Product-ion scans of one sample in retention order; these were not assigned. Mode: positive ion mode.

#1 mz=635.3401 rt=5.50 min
125.0947; 11 / 189.1112; 12 / 227.1276; 13 / 228.1325; 13 / 249.1060; 37 / 409.2223; 12 / 447.2339; 39 / 475.2312; 19
633.3367; 12 / 635.3410; 100

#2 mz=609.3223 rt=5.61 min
107.0881; 12 / 153.0942; 16 / 165.0903; 12 / 183.1018; 14 / 421.2137; 15 / 437.2191; 22 / 449.2521; 12 / 606.2936; 22
607.3508; 29 / 609.3200; 100

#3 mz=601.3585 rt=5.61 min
97.0987; 20 / 125.0958; 45 / 171.1027; 11 / 189.1118; 50 / 227.1274; 100 / 245.1398; 12 / 397.2232; 23 / 413.2559; 23
414.2557; 10 / 415.2324; 18

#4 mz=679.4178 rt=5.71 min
95.0850; 15 / 149.0968; 11 / 167.1102; 12 / 184.0740; 12 / 189.1151; 24 / 227.1285; 15 / 247.1698; 12 / 489.2467; 11
677.3793; 17 / 679.4150; 100

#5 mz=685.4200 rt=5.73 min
148.9865; 17 / 161.0975; 17 / 184.0701; 19 / 191.1073; 20 / 227.1273; 26 / 359.1881; 17 / 591.4099; 50 / 592.4039; 16
667.4270; 17 / 685.4276; 100

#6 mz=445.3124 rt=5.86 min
91.0529; 12 / 95.0813; 9 / 149.1301; 15 / 188.1182; 9 / 189.1227; 12 / 204.0803; 10 / 227.1293; 22 / 286.1833; 9
443.2175; 17 / 445.3102; 100

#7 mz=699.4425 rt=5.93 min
125.0948; 4 / 133.0901; 4 / 135.0798; 4 / 167.1090; 5 / 177.1101; 4 / 279.1687; 5 / 511.3436; 7 / 680.4580; 4
697.4138; 6 / 699.4429; 100

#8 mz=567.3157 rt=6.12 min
109.1018; 17 / 197.0785; 17 / 211.0977; 20 / 379.2068; 22 / 393.2216; 37 / 423.2011; 29 / 449.2470; 18 / 564.3204; 17
565.3664; 24 / 567.3141; 100

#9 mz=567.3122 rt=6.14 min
140.0673; 12 / 193.1214; 17 / 377.2327; 14 / 379.2086; 16 / 393.2237; 25 / 423.2014; 33 / 424.2003; 12 / 565.3464; 13
565.3625; 17 / 567.3129; 100

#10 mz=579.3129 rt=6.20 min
209.0776; 47 / 253.1180; 11 / 301.1357; 14 / 391.2059; 26 / 393.2221; 14 / 435.1998; 27 / 461.2417; 11 / 576.3307; 17
577.3330; 33 / 579.3130; 100

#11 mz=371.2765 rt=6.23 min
97.0997; 7 / 149.1340; 8 / 161.1370; 6 / 199.0448; 6 / 218.0082; 5 / 261.1135; 6 / 268.2617; 19 / 283.2633; 100
286.0012; 5 / 371.2758; 74

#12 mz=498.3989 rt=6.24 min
95.0521; 16 / 104.1097; 20 / 153.0908; 14 / 184.0741; 100 / 185.0748; 14 / 249.1147; 14 / 257.1456; 13 / 261.0459; 14
277.1804; 14 / 479.3402; 15

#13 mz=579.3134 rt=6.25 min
125.0939; 6 / 133.0996; 8 / 139.1096; 11 / 353.1973; 7 / 369.2229; 9 / 391.2090; 11 / 392.2186; 7 / 577.3266; 10
577.3658; 9 / 579.3125; 100

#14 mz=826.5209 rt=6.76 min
133.0834; 8 / 133.1158; 10 / 177.1131; 16 / 184.0734; 13 / 189.1108; 9 / 283.2619; 100 / 284.2632; 21 / 285.2657; 8
291.1935; 10 / 824.4786; 8

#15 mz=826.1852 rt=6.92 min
124.0817; 16 / 133.0859; 37 / 177.1105; 18 / 283.2622; 100 / 284.2628; 15 / 311.2944; 62 / 822.4778; 13 / 823.4789; 16
823.5211; 21 / 823.5654; 20

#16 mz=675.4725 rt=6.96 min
89.0603; 12 / 133.0854; 24 / 134.0895; 8 / 177.1128; 19 / 184.0744; 5 / 221.1375; 9 / 283.1721; 6 / 311.2938; 100
312.2954; 25 / 377.2149; 6

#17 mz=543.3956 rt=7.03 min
89.0591; 51 / 121.0677; 37 / 133.0861; 66 / 135.0845; 45 / 177.1128; 37 / 189.1134; 51 / 193.0833; 42 / 227.1289; 69
283.2595; 38 / 311.2898; 100

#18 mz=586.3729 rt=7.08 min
89.0613; 12 / 133.0844; 18 / 167.0934; 11 / 219.1389; 11 / 221.1351; 12 / 227.1272; 14 / 283.2617; 100 / 284.2663; 16
311.2944; 39 / 312.3009; 13

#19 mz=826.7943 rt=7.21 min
133.0875; 27 / 173.1335; 8 / 177.1110; 32 / 221.1375; 12 / 239.1561; 9 / 311.2932; 100 / 312.2978; 14 / 463.3071; 8
497.3312; 8 / 823.5248; 13

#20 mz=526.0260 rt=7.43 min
89.0593; 44 / 117.0926; 19 / 131.0700; 19 / 133.0856; 100 / 177.1117; 81 / 221.1371; 29 / 283.1741; 22 / 333.1867; 40
377.2141; 52 / 421.2389; 28

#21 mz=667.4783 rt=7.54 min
89.0594; 41 / 133.0857; 100 / 177.1118; 58 / 184.0733; 60 / 221.1373; 19 / 283.1770; 19 / 311.2913; 14 / 377.2168; 16
421.2393; 15 / 665.4379; 14

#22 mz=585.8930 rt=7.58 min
133.0857; 4 / 584.3812; 100 / 585.8856; 5

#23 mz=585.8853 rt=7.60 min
133.0851; 6 / 177.1127; 6 / 311.2932; 5 / 584.3806; 100 / 585.8835; 14

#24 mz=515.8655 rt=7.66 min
89.0595; 68 / 133.0855; 100 / 177.1121; 56 / 189.1134; 28 / 227.1264; 65 / 245.1395; 80 / 313.2737; 92 / 333.1907; 34
377.2119; 33 / 483.3708; 36

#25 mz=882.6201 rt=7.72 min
133.0850; 3 / 177.1118; 2 / 523.3562; 1 / 878.6590; 2 / 879.6598; 2 / 882.6194; 100

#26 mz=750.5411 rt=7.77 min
749.5383; 100 / 750.5411; 41

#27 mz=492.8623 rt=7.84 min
89.0592; 42 / 115.1108; 39 / 117.0901; 78 / 173.1542; 100 / 175.1330; 56 / 311.2208; 60 / 313.1948; 36 / 387.2688; 50
389.2562; 56 / 429.2805; 40

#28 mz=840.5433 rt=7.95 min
89.0598; 1 / 133.0857; 2 / 144.0771; 2 / 166.0894; 2 / 177.1118; 2 / 188.1019; 1 / 836.5788; 1 / 838.0605; 2
838.5663; 2 / 840.5434; 100

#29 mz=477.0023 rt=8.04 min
87.0439; 37 / 89.0619; 62 / 133.0877; 100 / 177.1114; 61 / 283.1731; 60 / 333.1924; 36 / 375.1997; 34 / 437.2396; 78
443.2998; 47 / 472.2637; 65

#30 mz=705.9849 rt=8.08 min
89.0590; 70 / 133.0859; 100 / 144.0745; 17 / 175.0961; 17 / 177.1115; 72 / 283.1750; 24 / 333.1863; 15 / 377.2141; 28
421.2449; 18 / 701.3896; 16

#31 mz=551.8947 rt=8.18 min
89.0598; 53 / 102.0675; 20 / 133.0857; 100 / 144.0767; 16 / 177.1123; 68 / 221.1375; 20 / 333.1884; 17 / 377.2141; 29
421.2403; 22 / 525.2866; 26

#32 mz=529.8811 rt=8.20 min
89.0597; 40 / 133.0857; 100 / 177.1118; 59 / 221.1385; 17 / 283.1748; 12 / 333.1875; 25 / 377.2145; 21 / 421.2411; 18
481.2607; 16 / 525.2880; 32

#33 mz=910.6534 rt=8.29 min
89.0606; 1 / 133.0871; 1 / 320.2573; 5 / 321.2629; 1 / 906.6970; 1 / 910.6523; 100

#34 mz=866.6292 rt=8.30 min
133.0862; 2 / 320.2609; 1 / 477.3559; 1 / 866.6292; 100

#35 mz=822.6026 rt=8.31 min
821.6002; 100 / 822.6034; 43

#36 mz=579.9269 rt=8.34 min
115.1115; 47 / 117.0913; 49 / 173.1539; 100 / 174.1569; 17 / 231.1961; 30 / 233.1758; 23 / 311.2214; 21 / 369.2612; 18
371.2408; 24 / 429.2841; 16

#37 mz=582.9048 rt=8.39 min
115.1123; 2 / 173.1538; 6 / 174.1574; 2 / 231.1954; 2 / 311.2181; 2 / 369.2617; 2 / 371.2403; 2 / 387.2713; 2
429.2813; 3 / 582.9043; 100

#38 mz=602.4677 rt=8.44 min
345.2049; 2 / 602.4675; 100

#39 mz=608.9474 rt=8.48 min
115.1116; 28 / 117.0908; 51 / 173.1532; 100 / 175.1327; 15 / 231.1955; 32 / 233.1746; 23 / 369.2627; 22 / 371.2386; 18
429.2827; 26 / 445.3142; 17

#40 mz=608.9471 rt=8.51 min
115.1120; 39 / 117.0915; 42 / 173.1536; 100 / 175.1333; 12 / 231.1956; 20 / 233.1751; 21 / 311.2185; 13 / 369.2628; 14
429.2825; 16 / 487.3262; 13

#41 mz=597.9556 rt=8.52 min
115.1117; 40 / 117.0912; 76 / 173.1532; 100 / 175.1322; 23 / 231.1939; 16 / 233.1757; 37 / 311.2205; 19 / 369.2629; 18
371.2409; 23 / 429.2816; 19

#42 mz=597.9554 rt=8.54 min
115.0755; 13 / 115.1119; 36 / 117.0904; 51 / 173.1535; 100 / 175.1346; 19 / 231.1951; 18 / 233.1737; 27 / 311.2176; 16
371.2401; 13 / 445.3160; 16

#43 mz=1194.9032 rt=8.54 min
115.1121; 39 / 117.0909; 17 / 173.1537; 100 / 174.1568; 11 / 175.1330; 10 / 231.1952; 30 / 232.1993; 5 / 233.1745; 7
289.2359; 8 / 1194.9019; 47

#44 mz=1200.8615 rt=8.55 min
115.1110; 2 / 117.0906; 1 / 173.1530; 6 / 174.1563; 2 / 231.1958; 2 / 232.2003; 1 / 1195.9075; 2 / 1196.9060; 3
1197.9113; 3 / 1200.8617; 100

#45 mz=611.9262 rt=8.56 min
115.1127; 4 / 173.1532; 6 / 311.2183; 2 / 369.2628; 2 / 371.2416; 2 / 387.2738; 2 / 427.3011; 2 / 429.2832; 2
487.3253; 2 / 611.9261; 100

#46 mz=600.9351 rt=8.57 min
115.1103; 55 / 117.0908; 67 / 173.1528; 100 / 175.1340; 31 / 233.1762; 24 / 317.1710; 29 / 345.2064; 51 / 371.2423; 30
429.2806; 46 / 445.3123; 31

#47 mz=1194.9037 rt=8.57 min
115.1117; 29 / 117.0903; 18 / 173.1533; 100 / 174.1577; 16 / 175.1334; 13 / 231.1943; 26 / 232.1999; 6 / 233.1755; 17
289.2364; 7 / 1194.9022; 40

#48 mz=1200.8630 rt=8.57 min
117.0920; 3 / 173.1499; 5 / 174.1562; 2 / 231.1956; 5 / 573.4073; 2 / 1196.8978; 6 / 1197.9128; 3 / 1198.8271; 2
1198.8945; 3 / 1200.8628; 100

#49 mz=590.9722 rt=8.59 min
117.0902; 24 / 369.3699; 20 / 371.2382; 41 / 429.2812; 16 / 487.3300; 13 / 505.3359; 18 / 563.3840; 20 / 565.4777; 18
588.3900; 14 / 589.4084; 100

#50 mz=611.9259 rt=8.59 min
89.0587; 6 / 171.1365; 4 / 173.1515; 8 / 183.1020; 4 / 311.2159; 4 / 371.2415; 4 / 411.3613; 22 / 412.3651; 5
429.2827; 5 / 611.9254; 100

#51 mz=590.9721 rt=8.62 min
117.0915; 70 / 227.1981; 58 / 253.2893; 45 / 335.1824; 48 / 369.3701; 57 / 429.2819; 81 / 505.3306; 62 / 563.3752; 100
589.4038; 91 / 589.4432; 69

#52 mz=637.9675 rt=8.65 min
115.1117; 43 / 117.0911; 36 / 173.1534; 100 / 174.1573; 12 / 175.1316; 17 / 231.1946; 27 / 233.1748; 22 / 369.2616; 12
371.2398; 15 / 429.2826; 19

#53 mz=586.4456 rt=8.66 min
111.0826; 30 / 117.0906; 29 / 119.0819; 20 / 177.1088; 29 / 195.0975; 21 / 195.9718; 22 / 305.1703; 55 / 331.1908; 39
411.3643; 40 / 586.4373; 100

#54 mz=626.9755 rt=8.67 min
115.0759; 15 / 115.1119; 39 / 117.0904; 58 / 173.1533; 100 / 175.1337; 26 / 231.1951; 19 / 233.1744; 26 / 369.2617; 15
371.2404; 18 / 429.2797; 19

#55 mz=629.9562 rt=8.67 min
115.1114; 49 / 117.0909; 47 / 173.1531; 100 / 175.1317; 25 / 231.1951; 18 / 233.1748; 26 / 311.2180; 18 / 369.2623; 21
371.2412; 23 / 429.2821; 28

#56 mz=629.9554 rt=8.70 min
115.1115; 49 / 117.0914; 42 / 173.1531; 100 / 231.1949; 20 / 233.1739; 19 / 311.2165; 23 / 369.2593; 20 / 371.2397; 29
429.2822; 25 / 445.3105; 25

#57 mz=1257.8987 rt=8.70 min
115.1115; 4 / 117.0905; 3 / 173.1534; 14 / 174.1563; 3 / 175.1335; 2 / 231.1942; 4 / 1253.9421; 4 / 1254.9475; 5
1255.9493; 2 / 1257.8966; 100

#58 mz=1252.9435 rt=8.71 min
115.1110; 34 / 117.0904; 19 / 173.1532; 100 / 174.1566; 12 / 175.1321; 13 / 231.1946; 34 / 233.1747; 13 / 289.2358; 7
347.2784; 7 / 1252.9424; 43

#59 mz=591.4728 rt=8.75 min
117.0907; 58 / 195.0617; 58 / 307.1883; 60 / 311.3307; 60 / 333.2047; 49 / 371.2433; 57 / 429.2814; 95 / 563.3754; 100
589.4188; 68 / 589.4332; 57

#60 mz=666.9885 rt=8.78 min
115.1119; 36 / 117.0907; 31 / 173.1537; 100 / 174.1559; 13 / 175.1322; 18 / 231.1952; 37 / 233.1756; 27 / 371.2381; 16
429.2815; 18 / 445.3141; 11

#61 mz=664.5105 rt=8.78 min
115.1117; 36 / 117.0905; 54 / 173.1535; 100 / 174.1563; 12 / 175.1324; 21 / 231.1947; 22 / 233.1740; 27 / 311.2186; 11
387.2715; 10 / 429.2829; 14

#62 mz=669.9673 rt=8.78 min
115.1113; 4 / 117.0905; 2 / 173.1539; 8 / 231.1951; 3 / 311.2187; 2 / 369.2599; 2 / 371.2407; 3 / 429.2810; 3
487.3217; 1 / 669.9675; 100

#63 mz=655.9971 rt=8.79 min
115.1118; 39 / 117.0906; 66 / 173.1543; 100 / 174.1552; 15 / 175.1318; 37 / 231.1951; 31 / 233.1741; 39 / 311.2194; 18
369.2605; 18 / 429.2821; 15

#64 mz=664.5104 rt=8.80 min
115.1115; 45 / 117.0913; 44 / 173.1534; 100 / 174.1565; 14 / 175.1319; 17 / 231.1949; 30 / 233.1744; 28 / 369.2617; 11
371.2404; 14 / 429.2804; 12

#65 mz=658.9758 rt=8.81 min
115.1114; 42 / 117.0911; 60 / 173.1528; 100 / 231.1956; 37 / 233.1739; 35 / 311.2206; 22 / 369.2615; 27 / 371.2422; 25
429.2815; 28 / 487.3268; 24

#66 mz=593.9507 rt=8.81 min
117.0911; 6 / 123.0802; 7 / 195.1003; 6 / 307.1877; 44 / 308.1893; 11 / 431.2939; 6 / 505.3309; 6 / 591.4289; 17
592.4262; 6 / 593.9521; 100

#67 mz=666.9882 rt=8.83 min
115.1114; 39 / 117.0911; 32 / 173.1534; 100 / 174.1560; 12 / 175.1322; 17 / 231.1947; 29 / 233.1740; 18 / 369.2608; 16
371.2387; 17 / 429.2808; 17

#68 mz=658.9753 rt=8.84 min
115.1110; 42 / 117.0905; 52 / 173.1531; 100 / 174.1554; 19 / 175.1332; 17 / 231.1950; 23 / 233.1753; 26 / 369.2608; 25
371.2399; 23 / 429.2820; 26

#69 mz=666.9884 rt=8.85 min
115.1113; 49 / 117.0910; 29 / 173.1534; 100 / 174.1560; 15 / 231.1950; 23 / 233.1732; 17 / 311.2183; 12 / 369.2603; 14
371.2405; 15 / 429.2810; 15

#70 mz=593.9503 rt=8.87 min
167.1100; 6 / 307.1882; 43 / 308.1927; 10 / 310.3083; 7 / 441.3301; 5 / 511.3946; 6 / 564.3754; 6 / 590.7333; 6
591.4528; 11 / 593.9500; 100

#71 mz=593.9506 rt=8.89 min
307.1881; 21 / 308.1890; 7 / 310.3110; 7 / 311.3160; 4 / 371.2468; 4 / 389.2654; 4 / 429.2841; 5 / 563.3771; 4
591.4537; 6 / 593.9506; 100

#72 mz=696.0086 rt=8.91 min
115.1110; 37 / 117.0899; 40 / 173.1536; 100 / 231.1958; 42 / 233.1745; 29 / 311.2204; 22 / 369.2595; 22 / 371.2373; 19
429.2826; 16 / 487.3212; 14

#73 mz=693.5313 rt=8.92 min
115.1116; 45 / 117.0913; 36 / 173.1538; 100 / 174.1575; 16 / 175.1318; 18 / 231.1956; 41 / 233.1729; 30 / 311.2172; 11
429.2826; 12 / 691.5128; 16

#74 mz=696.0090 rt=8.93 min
115.1114; 36 / 117.0912; 30 / 173.1533; 100 / 174.1558; 13 / 175.1325; 18 / 231.1954; 33 / 233.1750; 26 / 369.2617; 12
371.2391; 13 / 429.2824; 16

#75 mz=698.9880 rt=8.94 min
115.1115; 3 / 173.1533; 7 / 185.1349; 2 / 214.1554; 2 / 231.1954; 4 / 311.2202; 1 / 369.2596; 2 / 371.2409; 2
429.2835; 2 / 698.9888; 100

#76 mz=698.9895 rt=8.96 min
115.1115; 2 / 117.0902; 1 / 173.1537; 6 / 185.1340; 1 / 231.1953; 3 / 369.2621; 1 / 371.2408; 2 / 387.2712; 1
429.2826; 2 / 698.9896; 100

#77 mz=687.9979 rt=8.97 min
115.1120; 36 / 117.0909; 46 / 173.1542; 100 / 175.1331; 17 / 231.1953; 25 / 233.1752; 18 / 311.2184; 13 / 369.2614; 15
371.2405; 21 / 429.2792; 21

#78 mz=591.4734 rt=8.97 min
85.1012; 21 / 117.0912; 24 / 199.1678; 19 / 309.3274; 19 / 310.3102; 100 / 333.2023; 20 / 371.2438; 20 / 563.3773; 29
565.4807; 18 / 589.4455; 17

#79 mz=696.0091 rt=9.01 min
115.1114; 45 / 117.0907; 32 / 173.1533; 100 / 175.1322; 13 / 185.1336; 12 / 231.1948; 35 / 233.1737; 20 / 369.2606; 12
371.2408; 14 / 429.2816; 16

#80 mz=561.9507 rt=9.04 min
253.2857; 18 / 275.1620; 100 / 310.3096; 21 / 412.3696; 18 / 505.3325; 18 / 507.3586; 22 / 559.3849; 41 / 559.4300; 40
560.3851; 41 / 560.4362; 21

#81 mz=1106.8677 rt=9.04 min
127.1463; 2 / 141.1632; 2 / 183.2121; 2 / 253.2814; 2 / 311.3296; 2 / 369.3699; 2 / 370.3727; 2 / 1102.9093; 2
1103.7778; 3 / 1106.8700; 100

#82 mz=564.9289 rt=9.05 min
105.0685; 6 / 282.2731; 11 / 310.3131; 10 / 389.2470; 6 / 430.2860; 5 / 503.2982; 5 / 511.3856; 7 / 562.4203; 7
563.3760; 16 / 564.9290; 100

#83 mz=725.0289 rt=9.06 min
115.1120; 50 / 117.0909; 25 / 173.1536; 100 / 175.1327; 25 / 231.1951; 34 / 233.1735; 23 / 289.2381; 16 / 371.2431; 22
427.3032; 18 / 487.3281; 16

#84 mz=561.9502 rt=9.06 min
171.1380; 6 / 261.1451; 20 / 262.1479; 7 / 275.1609; 100 / 276.1657; 24 / 505.3373; 7 / 559.3839; 6 / 559.4308; 22
559.5188; 5 / 560.4337; 14

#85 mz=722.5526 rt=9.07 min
115.1119; 43 / 117.0909; 44 / 173.1533; 100 / 175.1324; 26 / 231.1948; 36 / 233.1749; 36 / 283.2633; 38 / 284.2652; 14
369.2614; 17 / 429.2808; 13

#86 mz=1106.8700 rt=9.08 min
155.1800; 2 / 291.2115; 2 / 311.3308; 3 / 369.3724; 3 / 370.3736; 3 / 601.4442; 2 / 1102.9232; 2 / 1103.9175; 3
1104.7281; 2 / 1106.8699; 100

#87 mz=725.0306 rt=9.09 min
115.1118; 38 / 117.0908; 33 / 173.1534; 100 / 175.1334; 20 / 185.1338; 18 / 231.1953; 39 / 233.1742; 22 / 289.2353; 15
371.2398; 14 / 429.2809; 16

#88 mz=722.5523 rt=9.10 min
115.1117; 56 / 117.0909; 45 / 173.1534; 100 / 175.1330; 22 / 231.1954; 45 / 233.1750; 29 / 283.2624; 20 / 369.2610; 14
371.2404; 19 / 429.2828; 14

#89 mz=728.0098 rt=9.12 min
115.1121; 4 / 117.0904; 1 / 173.1536; 8 / 185.1342; 2 / 214.1559; 2 / 231.1955; 3 / 369.2606; 2 / 371.2399; 2
429.2825; 2 / 728.0104; 100

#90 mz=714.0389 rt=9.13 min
115.1117; 50 / 117.0913; 51 / 173.1536; 100 / 174.1580; 16 / 175.1328; 31 / 231.1961; 32 / 233.1740; 27 / 369.2609; 14
371.2397; 14 / 429.2773; 15

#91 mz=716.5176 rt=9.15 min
115.1115; 45 / 117.0907; 37 / 173.1534; 100 / 174.1578; 16 / 175.1326; 15 / 231.1947; 34 / 233.1749; 20 / 369.2591; 14
371.2411; 16 / 429.2800; 19

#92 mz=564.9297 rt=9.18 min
282.2820; 3 / 283.1726; 3 / 371.2468; 2 / 389.2529; 3 / 429.2803; 2 / 431.3034; 2 / 505.3340; 5 / 563.3809; 8
563.4243; 17 / 564.9298; 100

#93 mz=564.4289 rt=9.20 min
371.2404; 1 / 389.2529; 2 / 429.2807; 2 / 505.3357; 3 / 506.3344; 2 / 525.4140; 1 / 545.3595; 1 / 553.4422; 1
561.4091; 2 / 564.4279; 100

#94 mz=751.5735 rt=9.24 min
115.1112; 38 / 117.0921; 57 / 173.1533; 100 / 175.1326; 21 / 227.2009; 49 / 231.1942; 37 / 233.1740; 30 / 289.2384; 17
371.2430; 13 / 429.2821; 12

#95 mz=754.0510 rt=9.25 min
115.1119; 37 / 117.0914; 30 / 173.1536; 100 / 175.1339; 15 / 227.1997; 16 / 231.1950; 45 / 233.1742; 29 / 369.2610; 14
429.2829; 14 / 751.6082; 18

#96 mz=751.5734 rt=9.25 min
115.1120; 38 / 117.0909; 27 / 173.1538; 100 / 175.1330; 21 / 227.2002; 20 / 231.1955; 33 / 233.1754; 24 / 289.2378; 12
371.2399; 13 / 429.2817; 17

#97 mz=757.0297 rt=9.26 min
115.1117; 4 / 117.0908; 2 / 173.1538; 11 / 174.1571; 3 / 214.1546; 4 / 231.1952; 5 / 311.2188; 3 / 371.2396; 2
429.2842; 3 / 757.0308; 100

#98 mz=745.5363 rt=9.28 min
115.1122; 38 / 117.0910; 46 / 173.1535; 73 / 231.1968; 15 / 233.1757; 23 / 309.2774; 100 / 310.2822; 17 / 429.2813; 17
743.5425; 16 / 745.5267; 16

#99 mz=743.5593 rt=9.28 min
115.1117; 34 / 117.0898; 44 / 173.1537; 100 / 175.1328; 21 / 231.1953; 26 / 233.1744; 32 / 309.2779; 56 / 401.2274; 35
485.2888; 23 / 741.5427; 49

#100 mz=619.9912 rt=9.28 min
117.0936; 25 / 227.1987; 29 / 253.2875; 24 / 307.1873; 100 / 308.1905; 28 / 319.1818; 23 / 393.9706; 25 / 505.3398; 26
617.4628; 63 / 618.4728; 29

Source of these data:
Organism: Homo sapiens
Instrument: maXis
Treatment: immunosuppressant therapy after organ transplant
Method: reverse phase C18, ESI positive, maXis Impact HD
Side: Right
Material: hand skin swab
Time: lab visit
Clinical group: transplant recipients, chronic illness
Extract: methanol 100%
Title: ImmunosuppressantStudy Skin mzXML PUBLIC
